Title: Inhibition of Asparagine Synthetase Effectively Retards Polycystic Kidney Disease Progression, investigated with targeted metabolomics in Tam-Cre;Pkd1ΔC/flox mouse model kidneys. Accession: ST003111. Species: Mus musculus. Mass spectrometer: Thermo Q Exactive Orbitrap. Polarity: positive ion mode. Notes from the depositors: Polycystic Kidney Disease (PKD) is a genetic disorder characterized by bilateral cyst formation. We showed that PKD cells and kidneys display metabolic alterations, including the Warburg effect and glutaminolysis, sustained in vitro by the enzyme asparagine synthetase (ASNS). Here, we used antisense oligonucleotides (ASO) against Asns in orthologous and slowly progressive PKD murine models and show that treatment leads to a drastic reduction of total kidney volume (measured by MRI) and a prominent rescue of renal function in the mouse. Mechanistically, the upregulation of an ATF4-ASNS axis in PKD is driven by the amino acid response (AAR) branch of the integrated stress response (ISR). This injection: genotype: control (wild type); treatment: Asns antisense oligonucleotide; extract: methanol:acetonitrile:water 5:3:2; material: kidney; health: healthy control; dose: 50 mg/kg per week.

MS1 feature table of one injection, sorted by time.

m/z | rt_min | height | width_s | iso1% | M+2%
685.393 | 2.37 | 4.3e5 | 1 | 44 | -
445.314 | 2.37 | 4.3e5 | 2 | 21 | -
198.185 | 2.37 | 3.6e5 | 1 | - | -
452.373 | 2.37 | 3.5e5 | 5 | 38 | -
647.437 | 2.37 | 2.8e5 | 1 | - | -
692.495 | 2.37 | 1.9e5 | 1 | - | -
365.136 | 2.37 | 1.7e5 | 1 | - | -
701.139 | 2.37 | 1.5e5 | 2 | 78 | -
195.993 | 2.37 | 7.6e4 | 4 | - | -
641.366 | 2.37 | 7.8e5 | 1 | 36 | -
69.049 | 2.37 | 5.0e5 | 1 | - | -
379.305 | 2.37 | 4.4e5 | 2 | 25 | -
603.411 | 2.37 | 3.9e5 | 1 | 32 | -
648.468 | 2.37 | 3.1e5 | 1 | 35 | -
424.363 | 2.37 | 3.0e5 | 2 | - | -
69.488 | 2.37 | 2.6e5 | 1 | - | -
642.438 | 2.37 | 1.2e5 | 3 | 112 | -
657.113 | 2.37 | 1.1e5 | 4 | 129 | -
672.457 | 2.37 | 8.9e4 | 2 | - | -
703.125 | 2.37 | 8.5e4 | 4 | - | -
688.116 | 2.37 | 8.5e4 | 2 | 109 | -
417.261 | 2.37 | 7.1e4 | 1 | - | -
530.382 | 2.37 | 6.7e4 | 2 | - | -
291.253 | 2.38 | 1.7e6 | 2 | 15 | -
380.337 | 2.38 | 9.4e5 | 2 | 20 | -
597.340 | 2.38 | 7.6e5 | 1 | 40 | -
378.321 | 2.38 | 4.9e5 | 2 | 14 | -
604.442 | 2.38 | 4.2e5 | 1 | 52 | -
559.385 | 2.38 | 3.7e5 | 1 | - | -
336.311 | 2.38 | 3.3e5 | 2 | 19 | -
334.295 | 2.38 | 2.3e5 | 2 | - | -
151.098 | 2.38 | 2.1e5 | 1 | - | -
602.426 | 2.38 | 1.8e5 | 1 | - | -
373.235 | 2.38 | 1.7e5 | 2 | - | -
422.347 | 2.38 | 1.1e5 | 2 | - | -
329.209 | 2.38 | 9.4e4 | 3 | - | -
673.774 | 2.38 | 9.3e4 | 3 | - | -
658.765 | 2.38 | 8.1e4 | 3 | 108 | -
366.373 | 2.38 | 5.9e4 | 5 | - | -
99.014 | 2.38 | 2.2e5 | 2 | - | -
269.209 | 2.38 | 1.2e5 | 2 | - | -
415.763 | 2.38 | 6.4e4 | 1 | - | -
209.154 | 2.38 | 5.7e4 | 1 | - | -
115.123 | 2.38 | 5.5e4 | 3 | - | -
560.416 | 2.38 | 7.2e5 | 1 | 35 | -
515.358 | 2.38 | 5.0e5 | 1 | 34 | -
324.199 | 2.38 | 2.1e5 | 1 | - | -
558.400 | 2.38 | 2.0e5 | 1 | - | -
111.522 | 2.38 | 1.4e5 | 7 | - | -
516.389 | 2.39 | 1.1e6 | 1 | 32 | -
471.331 | 2.39 | 7.9e5 | 1 | 35 | -
553.314 | 2.39 | 7.1e5 | 1 | 29 | -
627.762 | 2.39 | 1.6e5 | 3 | 69 | -
505.891 | 2.39 | 8.3e4 | 4 | - | -
77.999 | 2.39 | 6.4e4 | 4 | - | -
752.550 | 2.39 | 5.3e4 | 6 | - | -
421.233 | 2.39 | 1.0e6 | 2 | 19 | -
427.305 | 2.39 | 9.7e5 | 1 | 33 | -
470.348 | 2.39 | 8.5e5 | 1 | 25 | -
509.288 | 2.39 | 6.6e5 | 1 | 34 | -
514.374 | 2.39 | 5.1e5 | 1 | - | -
221.154 | 2.39 | 2.1e5 | 1 | - | -
644.089 | 2.39 | 8.6e4 | 3 | 126 | -
306.264 | 2.39 | 6.9e4 | 2 | - | -
811.669 | 2.39 | 5.3e4 | 28 | - | -
472.363 | 2.40 | 1.5e6 | 1 | 26 | -
428.337 | 2.40 | 1.4e6 | 1 | 29 | -
465.261 | 2.40 | 6.6e5 | 1 | 22 | -
200.201 | 2.40 | 1.5e5 | 1 | - | -
614.738 | 2.40 | 9.0e4 | 2 | 104 | -
507.867 | 2.40 | 7.8e4 | 3 | - | -
629.414 | 2.40 | 7.2e4 | 3 | 137 | -
426.321 | 2.40 | 1.1e6 | 1 | 29 | -
136.087 | 2.40 | 3.7e5 | 1 | - | -
227.128 | 2.40 | 3.7e5 | 1 | - | -
372.347 | 2.40 | 3.4e5 | 5 | 28 | -
377.209 | 2.40 | 3.0e5 | 1 | - | -
271.154 | 2.40 | 2.0e5 | 1 | - | -
339.253 | 2.40 | 1.6e5 | 1 | - | -
599.080 | 2.40 | 9.1e4 | 2 | - | -
573.440 | 2.40 | 6.6e4 | 2 | - | -
382.295 | 2.41 | 6.7e5 | 1 | 21 | -
384.311 | 2.41 | 5.6e5 | 1 | 27 | -
288.199 | 2.41 | 5.5e5 | 2 | 20 | -
528.411 | 2.41 | 2.5e5 | 2 | 26 | -
160.074 | 2.41 | 1.7e5 | 1 | - | -
175.098 | 2.41 | 1.5e5 | 2 | - | -
613.086 | 2.41 | 1.3e5 | 3 | 107 | -
505.390 | 2.41 | 1.3e5 | 4 | - | -
585.387 | 2.41 | 1.2e5 | 2 | - | -
152.082 | 2.41 | 1.1e5 | 7 | - | -
600.063 | 2.41 | 1.0e5 | 2 | 127 | -
188.093 | 2.41 | 9.3e4 | 7 | - | -
812.521 | 2.41 | 8.5e4 | 11 | - | -
643.106 | 2.41 | 7.8e4 | 2 | - | -
762.505 | 2.41 | 1.4e5 | 11 | 42 | -
410.732 | 2.41 | 9.7e4 | 16 | - | -
554.719 | 2.41 | 8.7e4 | 2 | - | -
362.215 | 2.41 | 6.2e4 | 1 | - | -
279.159 | 2.42 | 8.8e5 | 1 | 16 | -
149.023 | 2.42 | 3.3e5 | 1 | - | -
736.485 | 2.42 | 1.4e5 | 1 | - | -
583.735 | 2.42 | 1.2e5 | 2 | 117 | -
598.411 | 2.42 | 1.0e5 | 3 | 101 | -
489.341 | 2.42 | 8.2e4 | 2 | - | -
639.397 | 2.42 | 7.7e4 | 1 | - | -
746.510 | 2.42 | 5.8e4 | 6 | - | -
184.986 | 2.42 | 2.8e5 | 49 | - | -
484.384 | 2.42 | 2.7e5 | 2 | - | -
239.664 | 2.42 | 2.1e5 | 4 | 48 | -
617.385 | 2.42 | 1.4e5 | 1 | 74 | -
570.712 | 2.42 | 1.4e5 | 2 | - | -
414.358 | 2.42 | 1.1e5 | 4 | - | -
205.086 | 2.42 | 1.0e5 | 1 | - | -
745.594 | 2.42 | 8.4e4 | 3 | - | -
585.722 | 2.42 | 7.3e4 | 2 | - | -
556.371 | 2.42 | 6.8e4 | 2 | - | -
90.067 | 2.42 | 6.0e4 | 43 | - | -
766.539 | 2.43 | 1.2e6 | 23 | 49 | 14
478.322 | 2.43 | 7.1e5 | 4 | 30 | -
692.458 | 2.43 | 3.0e5 | 1 | 43 | -
554.384 | 2.43 | 1.6e5 | 2 | - | -
595.371 | 2.43 | 1.6e5 | 1 | 74 | -
258.243 | 2.43 | 1.4e5 | 2 | - | -
569.060 | 2.43 | 1.1e5 | 2 | 103 | -
502.348 | 2.43 | 1.0e5 | 1 | - | -
597.849 | 2.43 | 9.0e4 | 1 | - | -
71.060 | 2.43 | 8.0e4 | 2 | - | -
540.044 | 2.43 | 6.8e4 | 2 | - | -
180.990 | 2.43 | 6.7e4 | 16 | - | -
160.112 | 2.43 | 6.5e4 | 4 | - | -
411.234 | 2.43 | 6.4e4 | 9 | - | -
731.606 | 2.43 | 6.2e4 | 24 | - | -
82.281 | 2.43 | 6.1e4 | 7 | - | -
526.686 | 2.43 | 6.1e4 | 2 | - | -
500.361 | 2.43 | 6.1e4 | 1 | - | -
815.701 | 2.43 | 5.9e4 | 12 | - | -
786.505 | 2.43 | 5.9e4 | 9 | - | -
571.381 | 2.43 | 5.4e4 | 2 | - | -
177.164 | 2.43 | 3.1e5 | 1 | - | -
70.065 | 2.43 | 2.7e5 | 2 | - | -
167.129 | 2.43 | 2.5e5 | 3 | - | -
155.129 | 2.43 | 2.2e5 | 4 | - | -
195.174 | 2.43 | 2.1e5 | 1 | - | -
125.107 | 2.43 | 1.4e5 | 1 | - | -
192.124 | 2.43 | 1.2e5 | 3 | - | -
139.098 | 2.43 | 7.9e4 | 3 | - | -
485.854 | 2.43 | 6.5e4 | 4 | - | -
208.156 | 2.43 | 6.1e4 | 5 | - | -
541.696 | 2.43 | 5.4e4 | 2 | - | -
648.432 | 2.43 | 3.2e5 | 1 | 42 | -
410.348 | 2.43 | 1.5e5 | 4 | 23 | -
573.358 | 2.43 | 1.2e5 | 2 | - | -
483.376 | 2.43 | 8.3e4 | 4 | - | -
482.812 | 2.43 | 6.7e4 | 1 | - | -
366.321 | 2.44 | 4.1e5 | 4 | - | -
551.345 | 2.44 | 1.0e5 | 1 | - | -
604.406 | 2.44 | 5.4e5 | 1 | 31 | -
478.293 | 2.44 | 1.7e5 | 3 | - | -
609.361 | 2.44 | 9.3e4 | 1 | - | -
525.034 | 2.44 | 6.5e4 | 2 | - | -
541.361 | 2.44 | 6.0e4 | 2 | - | -
530.288 | 2.45 | 3.8e5 | 2 | 26 | -
371.277 | 2.45 | 3.4e5 | 4 | - | -
322.295 | 2.45 | 1.9e5 | 4 | 27 | -
349.295 | 2.45 | 1.3e5 | 4 | - | -
371.101 | 2.45 | 6.4e4 | 5 | - | -
111.020 | 2.45 | 1.0e6 | 11 | - | -
560.379 | 2.45 | 8.1e5 | 1 | 30 | -
327.381 | 2.45 | 7.3e5 | 6 | - | -
614.447 | 2.45 | 1.6e5 | 1 | - | -
565.335 | 2.45 | 1.5e5 | 1 | - | -
305.269 | 2.45 | 1.5e5 | 4 | - | -
111.522 | 2.45 | 1.1e5 | 3 | - | -
658.474 | 2.45 | 1.0e5 | 1 | - | -
714.214 | 2.45 | 9.6e4 | 9 | 57 | -
367.325 | 2.45 | 9.2e4 | 4 | - | -
278.610 | 2.45 | 5.4e4 | 3 | - | -
424.327 | 2.46 | 8.0e4 | 2 | - | -
235.169 | 2.46 | 6.6e4 | 1 | - | -
516.353 | 2.46 | 6.4e5 | 1 | 32 | -
521.309 | 2.46 | 2.1e5 | 2 | 30 | -
570.421 | 2.47 | 1.5e5 | 1 | - | -
662.448 | 2.47 | 6.5e4 | 1 | - | -
502.293 | 2.47 | 8.7e5 | 4 | 29 | -
472.327 | 2.47 | 7.0e5 | 1 | 23 | -
477.282 | 2.47 | 3.6e5 | 1 | - | -
380.301 | 2.47 | 2.0e5 | 2 | 24 | -
526.395 | 2.47 | 1.7e5 | 1 | - | -
385.256 | 2.47 | 1.4e5 | 1 | - | -
415.303 | 2.47 | 1.1e5 | 4 | - | -
722.505 | 2.47 | 9.7e4 | 1 | - | -
372.280 | 2.47 | 8.1e4 | 2 | - | -
283.263 | 2.47 | 6.6e4 | 3 | - | -
394.353 | 2.47 | 5.8e4 | 4 | - | -
109.101 | 2.47 | 5.5e4 | 1 | - | -
87.092 | 2.47 | 1.5e6 | 4 | 3 | -
126.103 | 2.47 | 1.0e6 | 3 | - | -
112.087 | 2.47 | 5.6e5 | 6 | - | -
138.103 | 2.47 | 2.9e5 | 4 | - | -
150.103 | 2.47 | 1.3e5 | 7 | - | -
114.103 | 2.47 | 1.2e5 | 7 | - | -
524.275 | 2.47 | 9.0e4 | 4 | - | -
142.134 | 2.47 | 7.7e4 | 6 | - | -
299.258 | 2.47 | 6.6e4 | 3 | - | -
158.092 | 2.47 | 5.5e4 | 7 | - | -
129.102 | 2.47 | 5.3e4 | 2 | - | -
101.071 | 2.48 | 1.2e6 | 14 | 4 | -
128.118 | 2.48 | 1.2e6 | 2 | - | -
129.066 | 2.48 | 3.1e5 | 7 | - | -
131.082 | 2.48 | 2.9e5 | 5 | - | -
115.050 | 2.48 | 2.9e5 | 14 | - | -
482.369 | 2.48 | 2.0e5 | 1 | - | -
487.324 | 2.48 | 1.3e5 | 1 | - | -
618.421 | 2.48 | 8.2e4 | 1 | - | -
341.230 | 2.48 | 7.3e4 | 2 | - | -
83.062 | 2.48 | 6.7e4 | 2 | - | -
683.474 | 2.48 | 5.9e4 | 1 | - | -
350.327 | 2.48 | 5.3e4 | 3 | - | -
428.301 | 2.48 | 4.5e5 | 1 | 22 | -
315.174 | 2.48 | 3.0e5 | 1 | 19 | -
433.256 | 2.48 | 2.9e5 | 1 | 24 | -
443.298 | 2.48 | 2.8e5 | 1 | - | -
327.251 | 2.48 | 2.2e5 | 4 | - | -
438.343 | 2.48 | 2.0e5 | 1 | - | -
678.479 | 2.48 | 1.2e5 | 2 | 46 | -
718.531 | 2.48 | 7.2e4 | 2 | - | -
425.215 | 2.49 | 9.4e5 | 2 | 21 | -
399.272 | 2.49 | 3.7e5 | 1 | 19 | -
394.316 | 2.49 | 2.5e5 | 1 | - | -
634.453 | 2.49 | 2.0e5 | 1 | - | -
440.385 | 2.49 | 1.7e5 | 2 | - | -
574.395 | 2.49 | 1.2e5 | 1 | - | -
336.275 | 2.49 | 1.1e5 | 2 | - | -
462.367 | 2.49 | 8.3e4 | 1 | - | -
328.385 | 2.49 | 7.8e4 | 5 | - | -
398.363 | 2.49 | 7.6e4 | 7 | - | -
90.008 | 2.49 | 7.4e4 | 4 | - | -
441.189 | 2.49 | 7.2e4 | 1 | - | -
227.201 | 2.49 | 6.7e4 | 1 | - | -
448.290 | 2.49 | 6.2e4 | 2 | - | -
717.526 | 2.49 | 6.0e4 | 13 | - | -
355.245 | 2.49 | 3.1e5 | 1 | - | -
384.274 | 2.49 | 1.8e5 | 1 | - | -
389.230 | 2.49 | 1.6e5 | 1 | - | -
350.290 | 2.49 | 1.5e5 | 1 | - | -
99.014 | 2.49 | 9.7e4 | 4 | - | -
177.077 | 2.49 | 6.7e4 | 7 | - | -
590.426 | 2.50 | 2.2e5 | 2 | 32 | -
630.479 | 2.50 | 1.1e5 | 1 | - | -
530.369 | 2.50 | 1.2e5 | 1 | - | -
546.400 | 2.51 | 2.8e5 | 2 | 36 | -
586.453 | 2.51 | 1.3e5 | 1 | - | -
551.355 | 2.51 | 9.2e4 | 2 | 46 | -
617.435 | 2.51 | 8.1e4 | 1 | - | -
637.494 | 2.51 | 2.9e5 | 2 | 50 | -
659.476 | 2.51 | 1.6e5 | 1 | 36 | -
99.014 | 2.51 | 8.2e4 | 1 | - | -
595.421 | 2.51 | 7.3e4 | 1 | - | -
352.230 | 2.52 | 3.1e5 | 2 | 19 | -
502.374 | 2.52 | 3.0e5 | 2 | 25 | -
507.329 | 2.52 | 1.6e5 | 2 | 27 | -
486.343 | 2.52 | 8.8e4 | 2 | - | -
458.348 | 2.52 | 2.6e5 | 2 | 28 | -
463.303 | 2.52 | 2.1e5 | 2 | 31 | -
542.426 | 2.52 | 1.6e5 | 1 | - | -
573.408 | 2.52 | 7.3e4 | 2 | 69 | -
190.135 | 2.52 | 4.2e5 | 2 | 13 | -
414.321 | 2.52 | 1.9e5 | 2 | 33 | -
419.277 | 2.52 | 1.9e5 | 2 | - | -
163.112 | 2.52 | 7.4e4 | 1 | - | -
498.400 | 2.53 | 1.8e5 | 2 | - | -
551.395 | 2.53 | 1.1e5 | 1 | 52 | -
375.251 | 2.53 | 1.1e5 | 2 | - | -
370.295 | 2.53 | 1.0e5 | 2 | - | -
408.257 | 2.53 | 9.8e4 | 2 | - | -
526.395 | 2.53 | 5.7e4 | 2 | - | -
442.316 | 2.53 | 5.6e4 | 1 | - | -
503.356 | 2.53 | 5.4e4 | 1 | - | -
454.374 | 2.53 | 2.0e5 | 2 | 26 | -
795.608 | 2.53 | 1.2e5 | 14 | - | -
459.329 | 2.53 | 9.2e4 | 2 | - | -
482.369 | 2.53 | 7.3e4 | 2 | - | -
342.337 | 2.53 | 7.2e4 | 7 | - | -
399.272 | 2.53 | 6.7e4 | 2 | - | -
438.342 | 2.53 | 6.6e4 | 2 | - | -
394.316 | 2.53 | 6.5e4 | 2 | - | -
514.376 | 2.53 | 5.6e4 | 3 | - | -
100.063 | 2.54 | 3.3e5 | 3 | - | -
529.382 | 2.54 | 1.6e5 | 2 | 48 | -
147.067 | 2.54 | 8.2e4 | 7 | - | -
548.426 | 2.54 | 7.1e4 | 6 | - | -
206.104 | 2.54 | 5.8e4 | 5 | - | -
742.539 | 2.54 | 2.0e5 | 35 | - | -
415.303 | 2.54 | 1.9e5 | 2 | - | -
410.348 | 2.54 | 1.8e5 | 2 | - | -
214.217 | 2.54 | 1.2e5 | 1 | - | -
531.860 | 2.54 | 7.2e4 | 1 | - | -
816.641 | 2.54 | 5.3e4 | 3 | - | -
507.369 | 2.55 | 1.7e5 | 2 | 47 | -
555.385 | 2.55 | 1.5e5 | 6 | - | -
509.847 | 2.55 | 8.4e4 | 1 | - | -
485.113 | 2.55 | 8.0e4 | 1 | - | -
349.295 | 2.55 | 6.4e4 | 1 | - | -
313.680 | 2.55 | 5.9e4 | 7 | - | -
534.406 | 2.55 | 5.9e4 | 8 | - | -
119.014 | 2.55 | 5.6e4 | 9 | - | -
366.321 | 2.55 | 1.9e5 | 2 | - | -
371.277 | 2.55 | 1.7e5 | 1 | - | -
463.131 | 2.55 | 1.4e5 | 1 | - | -
445.120 | 2.55 | 8.9e4 | 1 | - | -
135.067 | 2.55 | 7.1e4 | 17 | - | -
191.093 | 2.55 | 5.9e4 | 2 | - | -
193.108 | 2.55 | 5.5e4 | 2 | - | -
98.071 | 2.56 | 4.4e5 | 3 | - | -
114.074 | 2.56 | 3.0e5 | 3 | - | -
100.040 | 2.56 | 2.5e5 | 4 | - | -
485.356 | 2.56 | 2.0e5 | 2 | 54 | -
327.251 | 2.56 | 2.0e5 | 2 | - | -
322.295 | 2.56 | 1.4e5 | 2 | - | -
305.269 | 2.56 | 1.2e5 | 2 | - | -
589.460 | 2.56 | 6.4e4 | 6 | - | -
550.904 | 2.56 | 6.1e4 | 7 | - | -
492.364 | 2.56 | 5.5e4 | 6 | - | -
125.084 | 2.56 | 5.4e4 | 11 | - | -
123.079 | 2.56 | 7.6e5 | 3 | - | -
96.068 | 2.56 | 2.8e5 | 3 | - | -
70.065 | 2.56 | 2.5e5 | 4 | - | -
661.482 | 2.56 | 1.4e5 | 5 | 38 | -
617.493 | 2.56 | 7.5e4 | 4 | - | -
588.465 | 2.56 | 6.0e4 | 5 | - | -
574.450 | 2.56 | 5.8e4 | 6 | - | -
463.343 | 2.56 | 2.1e5 | 2 | 46 | -
465.820 | 2.56 | 1.5e5 | 1 | 44 | -
174.090 | 2.56 | 1.2e5 | 6 | - | -
615.476 | 2.56 | 8.4e4 | 2 | - | -
159.067 | 2.56 | 6.9e4 | 9 | - | -
556.388 | 2.56 | 6.5e4 | 6 | - | -
548.928 | 2.56 | 6.2e4 | 6 | - | -
383.101 | 2.56 | 6.1e4 | 5 | - | -
441.329 | 2.57 | 1.0e5 | 1 | - | -
302.215 | 2.58 | 2.0e5 | 2 | - | -
443.807 | 2.58 | 1.1e5 | 2 | 39 | -
111.522 | 2.58 | 5.9e4 | 2 | - | -
772.615 | 2.58 | 5.3e4 | 4 | - | -
576.466 | 2.58 | 5.8e5 | 6 | 38 | 5
569.364 | 2.58 | 4.7e5 | 7 | 32 | -
224.056 | 2.58 | 3.8e5 | 1 | - | -
368.352 | 2.58 | 8.5e4 | 4 | - | -
644.495 | 2.59 | 6.2e5 | 2 | 43 | 8
649.450 | 2.59 | 1.3e5 | 2 | 41 | -
610.450 | 2.59 | 6.1e4 | 7 | - | -
228.232 | 2.59 | 6.0e4 | 2 | - | -
776.574 | 2.60 | 1.2e5 | 1 | 60 | -
600.468 | 2.60 | 1.1e6 | 2 | 31 | 8
378.321 | 2.60 | 3.4e5 | 2 | 19 | -
605.424 | 2.60 | 2.9e5 | 2 | 29 | -
637.305 | 2.61 | 4.5e5 | 1 | 34 | -
577.372 | 2.61 | 8.0e4 | 4 | - | -
528.309 | 2.61 | 5.6e4 | 3 | - | -
430.380 | 2.61 | 5.6e4 | 5 | - | -
737.502 | 2.61 | 5.4e4 | 1 | - | -
794.564 | 2.61 | 5.3e4 | 25 | 62 | -
654.332 | 2.61 | 7.6e5 | 2 | 41 | -
561.397 | 2.61 | 4.2e5 | 2 | 40 | -
659.288 | 2.61 | 3.6e5 | 2 | 44 | -
682.364 | 2.61 | 1.6e5 | 2 | - | -
187.112 | 2.61 | 6.4e4 | 1 | - | -
202.135 | 2.61 | 6.6e5 | 2 | 16 | -
680.348 | 2.61 | 1.3e5 | 1 | 34 | -
218.130 | 2.61 | 1.2e5 | 2 | - | -
201.127 | 2.61 | 9.6e4 | 2 | - | -
99.014 | 2.61 | 6.4e4 | 4 | - | -
688.521 | 2.62 | 3.2e5 | 1 | 43 | -
693.476 | 2.62 | 8.9e4 | 1 | - | -
540.447 | 2.62 | 5.6e4 | 2 | - | -
428.373 | 2.62 | 1.5e6 | 6 | 29 | -
98.512 | 2.62 | 1.3e6 | 10 | - | -
144.982 | 2.62 | 8.1e5 | 15 | - | -
517.371 | 2.62 | 7.9e5 | 2 | 28 | -
569.385 | 2.62 | 5.6e5 | 6 | 30 | -
564.429 | 2.62 | 3.7e5 | 5 | 35 | -
111.522 | 2.62 | 1.0e5 | 4 | - | -
585.359 | 2.62 | 9.7e4 | 6 | 48 | -
533.345 | 2.62 | 9.0e4 | 2 | - | -
473.345 | 2.63 | 1.4e6 | 2 | 27 | 4
304.300 | 2.63 | 4.7e5 | 12 | - | -
398.233 | 2.63 | 1.4e5 | 1 | - | -
407.279 | 2.63 | 1.1e5 | 1 | - | -
854.570 | 2.63 | 9.9e4 | 18 | - | -
489.319 | 2.63 | 9.4e4 | 2 | - | -
857.587 | 2.63 | 8.9e4 | 3 | - | -
451.363 | 2.63 | 8.8e4 | 2 | - | -
239.149 | 2.63 | 8.0e4 | 2 | - | -
130.522 | 2.63 | 5.9e4 | 27 | - | -
592.461 | 2.63 | 5.5e4 | 3 | - | -
128.118 | 2.63 | 1.7e6 | 1 | - | -
126.103 | 2.63 | 1.3e6 | 1 | - | -
111.092 | 2.63 | 1.2e6 | 1 | - | -
112.087 | 2.63 | 8.6e5 | 1 | - | -
